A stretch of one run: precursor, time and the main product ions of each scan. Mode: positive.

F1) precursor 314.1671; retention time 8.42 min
DOMINANT, >33%: [131.047 169.059 141.067 103.052 138.090 227.066]
INTERMEDIATE, 8-33%: [161.057 199.070 132.051 228.072 197.054 142.069 135.042 105.035 170.065 149.058 139.090 112.074 314.164 194.083 140.993 162.056 200.074 187.075 226.995 211.132 312.161 104.059]

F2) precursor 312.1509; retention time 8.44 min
DOMINANT, >33%: [169.061 141.068 131.046 227.065 197.056]
INTERMEDIATE, 8-33%: [199.071 161.057 138.087 142.069 103.053 170.063 228.071]
MINOR, <8%: [198.056 151.093 115.051 160.046 149.063 164.102 132.049 141.122 119.047 171.075 168.051 193.085 200.071 153.109 133.096 135.042]

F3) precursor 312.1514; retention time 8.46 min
DOMINANT, >33%: [169.061 141.067 227.065 197.054 199.070]
INTERMEDIATE, 8-33%: [131.047 228.067 142.070 103.052 170.064]
MINOR, <8%: [115.051 164.105 312.149 138.088 168.050 200.071 161.055 162.056 159.040 112.074 139.094]

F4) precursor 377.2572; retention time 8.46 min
DOMINANT, >33%: [357.270 215.174 135.116 161.128 119.083]
INTERMEDIATE, 8-33%: [121.099 195.134 149.129 133.098 107.084 358.272 147.115 201.160 109.100 275.192 189.161 163.144 339.259 243.204 321.250 377.260 159.112 340.263 105.068 175.144 261.179 95.085 187.146]

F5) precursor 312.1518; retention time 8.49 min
DOMINANT, >33%: [169.061 141.067 227.065]
INTERMEDIATE, 8-33%: [197.055 199.070 131.046 170.064 142.071 161.057]
MINOR, <8%: [228.067 103.052 138.089 115.052 198.059]

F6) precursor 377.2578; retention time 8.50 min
DOMINANT, >33%: [357.270 135.115 161.129 147.114 105.068 149.129 175.145]
INTERMEDIATE, 8-33%: [358.270 215.175 107.083 121.100 201.158 133.100 109.098 187.146 275.191 163.146 119.083 195.134 261.179 377.258 247.167 339.259 145.098 167.103 177.160 189.159 229.190]

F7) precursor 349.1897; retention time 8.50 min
DOMINANT, >33%: [349.191]
INTERMEDIATE, 8-33%: [115.049 291.140 309.094 177.003 240.145 250.123 151.010 220.092 221.036 120.961 175.112 181.011 217.112 217.155 273.179 123.044 154.936 335.304 93.057 222.128 269.156 263.199 145.013 214.033 142.065 291.201 145.100]

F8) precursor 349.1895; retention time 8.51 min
DOMINANT, >33%: [349.188]
INTERMEDIATE, 8-33%: [149.033 248.734 137.092 154.042 163.072 227.199 202.098 138.088 190.097 276.071 262.947 119.080 252.121 192.103 224.078 147.076 241.177 159.003 225.076 229.093 235.138 347.111 233.188 148.120 165.037 162.093 203.142]

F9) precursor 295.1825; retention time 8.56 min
DOMINANT, >33%: [137.058]
INTERMEDIATE, 8-33%: [133.096 233.190 265.082 135.127 195.009 133.979 93.068 132.966 223.014 116.991 105.068 156.094 232.166 147.113 256.251 283.116 107.084 170.955 121.107 135.081 245.101 214.093 117.956 127.105 167.089 264.202 269.097]

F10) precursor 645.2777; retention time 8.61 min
DOMINANT, >33%: [334.133 337.230]
INTERMEDIATE, 8-33%: [335.136 312.148 285.176 335.240 166.053 371.191 155.065 600.284 131.053 369.210 124.075 333.188 135.116 398.050 183.140 337.154 151.184 199.128 211.195 205.107 235.080 141.022 448.133 160.999 277.179 338.227]

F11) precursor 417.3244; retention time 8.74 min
DOMINANT, >33%: [119.083]
INTERMEDIATE, 8-33%: [107.085 120.087 135.078 117.066 133.064]
MINOR, <8%: [415.267 145.059 91.052 211.127 266.239 131.080 145.101 153.085]

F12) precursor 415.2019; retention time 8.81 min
DOMINANT, >33%: [119.084]
INTERMEDIATE, 8-33%: [135.078 133.063 107.084 120.089 145.059]
MINOR, <8%: [413.256 105.066 135.117 235.166 331.208 145.098 129.049 398.299 399.322 266.243]

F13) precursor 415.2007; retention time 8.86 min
DOMINANT, >33%: [119.084 145.057]
INTERMEDIATE, 8-33%: [237.214 106.049 133.061 135.077 116.032 120.087 107.084 266.242 163.068 117.067 121.100 312.242]
MINOR, <8%: [135.112 149.129 381.263 294.228 134.064 397.294 255.197 145.099 219.204 157.099 201.157 238.244]

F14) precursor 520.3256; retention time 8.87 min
DOMINANT, >33%: [184.070 104.104]
INTERMEDIATE, 8-33%: [133.096 520.326 124.996 341.224 502.315 248.098 339.221 166.056 124.080 285.147 276.163 241.134 299.044 177.114 248.163 337.269 189.157 317.207 392.052 518.263 103.016 147.113 377.246 450.252 228.119 312.157]

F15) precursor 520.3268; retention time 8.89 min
DOMINANT, >33%: [184.069 104.105]
INTERMEDIATE, 8-33%: [185.070 502.340 103.000 161.138 124.076 327.176 517.321 252.981 441.214 520.321 175.146 343.776 189.164 119.006 141.065 364.182 119.084 167.025 229.238 231.099 313.195 339.184 345.211 359.220 107.084 137.121]

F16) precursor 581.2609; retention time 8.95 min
DOMINANT, >33%: [581.262]
INTERMEDIATE, 8-33%: [537.236 296.144 500.224]
MINOR, <8%: [193.049 579.232 145.028 402.161 453.157 347.181 148.968 495.257 354.233 569.791 166.089 244.070 579.312 145.054 243.040 323.047 433.200 522.222 124.079 350.930 366.161 443.132 471.101 485.223]

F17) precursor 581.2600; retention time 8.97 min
DOMINANT, >33%: [581.260]
INTERMEDIATE, 8-33%: [537.234 251.159 441.209 538.242 188.104 187.116 298.153 125.080 179.041 250.049 318.085 157.104 373.165 512.375 142.941 204.103 136.901 370.919 486.663 169.029 137.134 161.126 344.181]
MINOR, <8%: [308.111 183.143 351.244 411.341]

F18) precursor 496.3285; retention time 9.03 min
DOMINANT, >33%: [184.069]
INTERMEDIATE, 8-33%: [493.233 493.320 437.194 165.083 131.053 201.127 133.103 124.995 130.108 175.108 159.118 274.113 74.920 233.152]
MINOR, <8%: [175.141 217.117 305.817 440.246 191.177 243.123 330.210 173.097 180.076 121.097 328.178 493.265 207.048]

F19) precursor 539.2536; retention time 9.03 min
DOMINANT, >33%: [539.252]
INTERMEDIATE, 8-33%: [524.229 537.289 177.107 261.135 182.076 421.233 323.158 444.272 222.135 523.414 524.284 332.331 133.107 165.050 165.081 405.661 406.370 226.098 135.082 135.123 341.374 342.138 395.928 290.094 173.093 193.082 211.219]

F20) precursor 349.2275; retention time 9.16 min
DOMINANT, >33%: [349.225]
INTERMEDIATE, 8-33%: [165.088 329.191 285.161 293.167 170.158 98.970 241.088 311.180 132.090 308.142 182.090 150.113 243.158 123.038 142.025 173.135 174.868 105.064 162.109 217.083 330.185 184.991 324.184 109.099 144.082 179.021 209.175]

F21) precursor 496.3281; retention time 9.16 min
DOMINANT, >33%: [184.069]
INTERMEDIATE, 8-33%: [104.105 496.328]
MINOR, <8%: [313.266 185.073 478.318 124.998]

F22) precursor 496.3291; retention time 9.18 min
DOMINANT, >33%: [184.069]
INTERMEDIATE, 8-33%: [104.106 496.329 124.998 313.266]
MINOR, <8%: [185.074 258.102]

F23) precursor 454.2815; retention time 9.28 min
DOMINANT, >33%: [155.007 313.265 366.252 454.288 98.982]
INTERMEDIATE, 8-33%: [435.266 282.279 186.128 145.100 314.272 157.094 283.285 393.228 232.227 227.060 128.031 407.356 177.157 313.346 436.280 155.070 415.277 109.120 367.211 435.295 151.913 191.185 266.077]

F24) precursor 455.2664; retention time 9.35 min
DOMINANT, >33%: [155.007 313.264 98.983]
INTERMEDIATE, 8-33%: [453.280 173.139 189.157 191.179 314.270 203.174 145.097 343.209 164.150 201.157 149.129 95.083 366.252 282.275 301.200 109.100 135.115 107.085 173.020 261.173 435.269]
MINOR, <8%: [187.143 229.040 149.826 175.142]

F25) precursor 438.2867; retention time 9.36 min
DOMINANT, >33%: [266.277 284.289]
INTERMEDIATE, 8-33%: [267.281 155.009 189.160 420.278 203.177 95.083 177.161 285.289 438.286 159.115 123.110 131.084 191.174 201.160 202.167 173.131 215.179 161.127 365.181]
MINOR, <8%: [133.100 149.132 364.250 211.142 225.157 216.176 185.128]

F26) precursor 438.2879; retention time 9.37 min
DOMINANT, >33%: [266.278 267.280]
INTERMEDIATE, 8-33%: [284.287 203.178 119.082 189.158 229.191 391.327 364.252 216.180 438.290 161.128 420.278 147.115 177.157 283.241 98.986 201.160]
MINOR, <8%: [109.096 327.226 191.175 159.111 213.162 205.192 123.114 262.178 155.007 121.095]

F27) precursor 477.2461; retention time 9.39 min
DOMINANT, >33%: [165.087 339.282]
INTERMEDIATE, 8-33%: [195.000 477.242 251.028 319.200 176.989 433.214 327.651 195.096 278.116 177.991 123.122 148.813 179.136 205.119 205.085 314.124 343.199 337.857 365.199 136.929 190.138 445.327 320.135 413.335 434.238 93.070]

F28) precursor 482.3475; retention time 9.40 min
DOMINANT, >33%: [184.068 104.105 482.348 339.282 124.996]
INTERMEDIATE, 8-33%: [165.087 310.263 166.057 98.980 308.281 155.007 287.132 148.123 309.152 475.399 213.045 205.156 425.332 211.985 330.138 177.154 243.077 277.205 123.077 125.998 163.110 268.036 403.134]

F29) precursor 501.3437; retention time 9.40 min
DOMINANT, >33%: [501.342]
INTERMEDIATE, 8-33%: [499.365 264.265 498.340 407.173 449.692 376.113 324.164 155.008 460.232 124.072 193.168 215.052 176.079 273.133 174.999 242.136 265.264 499.437 222.997 225.148 149.136 199.151 222.019 361.123 226.050]
MINOR, <8%: [93.039 121.101]

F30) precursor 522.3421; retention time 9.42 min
DOMINANT, >33%: [184.069]
INTERMEDIATE, 8-33%: [104.106 522.343 339.280]
MINOR, <8%: [504.333 105.109 185.071 124.997 163.008]

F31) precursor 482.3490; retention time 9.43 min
DOMINANT, >33%: [184.068 104.105 339.281 124.998 482.342 165.087]
INTERMEDIATE, 8-33%: [480.334 240.091 313.261 166.087 205.117 149.094 135.115 181.023 272.159 185.070 105.108 340.297 308.289 61.901 190.171 387.200 155.010 107.051 299.243 293.206 125.092 180.098]

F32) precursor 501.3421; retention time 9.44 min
DOMINANT, >33%: [501.346 499.371]
INTERMEDIATE, 8-33%: [184.091 175.146 293.216 345.183 198.967 194.998 264.269 209.129 483.304 107.086 336.018 304.081 334.679 458.860 257.143 279.225 316.090 173.129 350.223 175.020 261.146 140.104 187.075 227.039 253.114 312.028]

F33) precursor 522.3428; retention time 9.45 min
DOMINANT, >33%: [184.070]
INTERMEDIATE, 8-33%: [104.105 522.344 339.281 124.997 185.074]
MINOR, <8%: [504.330 173.018 121.099 245.135 128.006]

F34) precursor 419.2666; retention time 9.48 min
DOMINANT, >33%: [419.267]
INTERMEDIATE, 8-33%: [359.245 171.114 195.072]
MINOR, <8%: [166.081 317.236 295.138 146.100 229.109 205.133 317.137 296.202 335.145 285.195 162.902 324.156 109.100 305.170 137.080 167.982 275.193 199.106 278.134 181.051 249.051 165.094 191.111 272.172]

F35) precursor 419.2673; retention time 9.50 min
DOMINANT, >33%: [419.266]
INTERMEDIATE, 8-33%: [161.130 317.233 137.055 109.120]
MINOR, <8%: [275.156 198.011 368.726 283.115 107.086 163.146 145.059 194.982 223.205 259.229 293.884 326.257 191.171 231.042 359.250 323.276 211.150 284.096 331.208 125.017 224.101 221.111 241.982]

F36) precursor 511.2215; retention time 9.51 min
DOMINANT, >33%: [511.224]
INTERMEDIATE, 8-33%: [452.210 493.209]
MINOR, <8%: [184.072 451.209 453.216 327.170 105.069 123.140 294.273 173.015 106.052 299.261 344.178 135.118 314.051 371.108 313.259 332.295 117.069 338.344 195.001 243.081 296.049 372.706 144.089 191.066 291.273]

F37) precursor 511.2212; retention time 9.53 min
DOMINANT, >33%: [511.223]
INTERMEDIATE, 8-33%: [452.215]
MINOR, <8%: [453.206 184.070 327.173 139.113 320.075 104.854 230.197 418.066 294.085 313.319 302.967 141.106 285.231 337.208 124.997 159.119 234.837 247.164 425.319 454.223 206.919 409.332 155.003 163.105 173.127 337.044]

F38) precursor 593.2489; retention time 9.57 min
DOMINANT, >33%: [299.131 180.097]
INTERMEDIATE, 8-33%: [300.136 293.204 181.098 593.248 321.228 301.145 345.178 175.148 591.401 326.208 286.132]
MINOR, <8%: [305.179 407.256 189.123 306.189 138.090 203.996 311.113 556.279 105.901 178.108 201.133 176.087 254.127 229.133 395.264]

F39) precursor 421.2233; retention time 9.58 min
DOMINANT, >33%: [421.223 321.137 419.266 146.978 221.049]
INTERMEDIATE, 8-33%: [135.112 401.251 339.178]
MINOR, <8%: [369.241 50.895 181.124 203.040 322.138 145.114 322.294 323.276 346.169 109.108 242.173 53.933 133.059 335.247 203.939 263.084 337.199 325.188 111.987 116.017]

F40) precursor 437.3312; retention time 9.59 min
DOMINANT, >33%: [201.159 189.159 266.278 133.097 203.176 173.128 437.331 123.113 215.176 175.141]
INTERMEDIATE, 8-33%: [161.131 135.115 229.190 160.093 95.082 149.129 169.102 285.186 187.142 243.202 121.099 137.132 225.158 392.330 188.015 204.182 159.113 119.085]

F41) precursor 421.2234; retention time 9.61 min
DOMINANT, >33%: [421.224 321.137 419.263 146.979]
INTERMEDIATE, 8-33%: [221.051 141.084 203.045 155.009 165.080 322.138 177.160]
MINOR, <8%: [295.185 148.980 273.139 323.131 199.107 419.086 152.075 110.067 158.997 161.132 215.165 105.070 201.159 285.133 357.247 189.161 217.188]

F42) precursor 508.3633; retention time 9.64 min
DOMINANT, >33%: [184.070 104.106 508.363]
INTERMEDIATE, 8-33%: [124.997 313.268 155.007 111.080 195.000 166.062 369.229 123.110 188.918 364.330 492.333 293.199 293.073 196.103 334.272 456.305 180.958 274.298 490.368 237.105 292.138 167.974 186.022 307.289 338.932]

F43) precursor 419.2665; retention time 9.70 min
DOMINANT, >33%: [419.266]
INTERMEDIATE, 8-33%: [221.051 146.977 401.260 177.087 321.133 383.322 358.234 187.143 363.215 357.243 416.307 223.048 277.108 188.979 317.239 321.784 84.969 209.059 381.192 150.008 203.037 147.116 162.086 223.140 362.810 105.068 398.197]

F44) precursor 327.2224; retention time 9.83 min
DOMINANT, >33%: [327.222]
INTERMEDIATE, 8-33%: [135.117 289.242 325.209 95.081 105.074 161.131 219.167 133.099 189.160 151.112 261.246 289.279 231.172]
MINOR, <8%: [144.088 165.165 107.084 112.027 116.961 147.111 199.013 111.114 149.129 212.162 195.090 251.111 317.095 113.056]

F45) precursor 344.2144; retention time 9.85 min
DOMINANT, >33%: [135.042 344.214]
INTERMEDIATE, 8-33%: [136.117]
MINOR, <8%: [136.048 105.068 149.057 112.074 145.064 105.030 211.106 163.076 136.077 146.069 125.097 202.075 170.050 291.223 165.125 171.114 213.037 342.360 164.155 175.071 140.139 178.081 133.096]

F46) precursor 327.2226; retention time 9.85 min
DOMINANT, >33%: [327.223]
INTERMEDIATE, 8-33%: [131.085 191.179 109.098 169.117 107.082 133.098 137.128 93.070 122.109 252.044 258.101 325.210 184.143 105.067 139.991 195.099 205.911 125.091 147.075 151.108 143.091 153.124 173.140 95.083 236.121 123.113 157.062]

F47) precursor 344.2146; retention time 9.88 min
DOMINANT, >33%: [135.043]
INTERMEDIATE, 8-33%: [344.217 222.186 112.073 163.072 123.115 105.030 234.916 342.221 149.095 182.147 241.194 133.121 298.290 98.100 245.011 281.175]
MINOR, <8%: [151.145 257.154 171.075 137.131 240.235 279.003 279.082 147.041 242.121 329.107 173.093]

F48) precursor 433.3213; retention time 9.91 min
DOMINANT, >33%: [271.200 253.189]
INTERMEDIATE, 8-33%: [272.203 254.193 289.211 161.130 135.113 173.129]
MINOR, <8%: [157.098 147.113 148.120 290.218 143.081 149.093 125.101 121.098 177.088 163.108 187.144 137.060 149.133 433.324 140.063 275.142 119.080 273.211 107.091 151.109]

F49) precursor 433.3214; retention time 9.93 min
DOMINANT, >33%: [271.199 253.188]
INTERMEDIATE, 8-33%: [289.209 161.131 211.143 185.127 254.196 272.201 173.129 147.114 174.131 163.109 273.216]
MINOR, <8%: [207.111 125.092 109.097 433.318 187.144 255.206 214.163 171.109 353.198 177.085 415.305 131.081 159.115 339.127 161.058]

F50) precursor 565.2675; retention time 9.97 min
DOMINANT, >33%: [565.267]
INTERMEDIATE, 8-33%: [359.286 550.244]
MINOR, <8%: [149.130 551.252 341.277 209.151 151.107 492.237 263.189 109.101 505.243 359.355 165.090 323.267 163.144 249.177 360.290 477.212 189.159 128.105 135.113 149.022 165.123 177.120 205.189 137.130 175.143]

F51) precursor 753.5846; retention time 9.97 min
DOMINANT, >33%: [359.286]
INTERMEDIATE, 8-33%: [360.289 341.275 149.130 323.266 195.133 163.145 135.114 249.179]
MINOR, <8%: [209.148 263.193 181.118 177.160 223.163 342.278 245.220 235.164 151.108 205.191]

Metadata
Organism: Homo sapiens
Instrument: maXis
Study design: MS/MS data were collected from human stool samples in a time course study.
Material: stool
Method: maXis instrument, MS/MS
Dataset: Human Stool Study from Human Stool
Keywords: Human, Time Course, Stool
Accession: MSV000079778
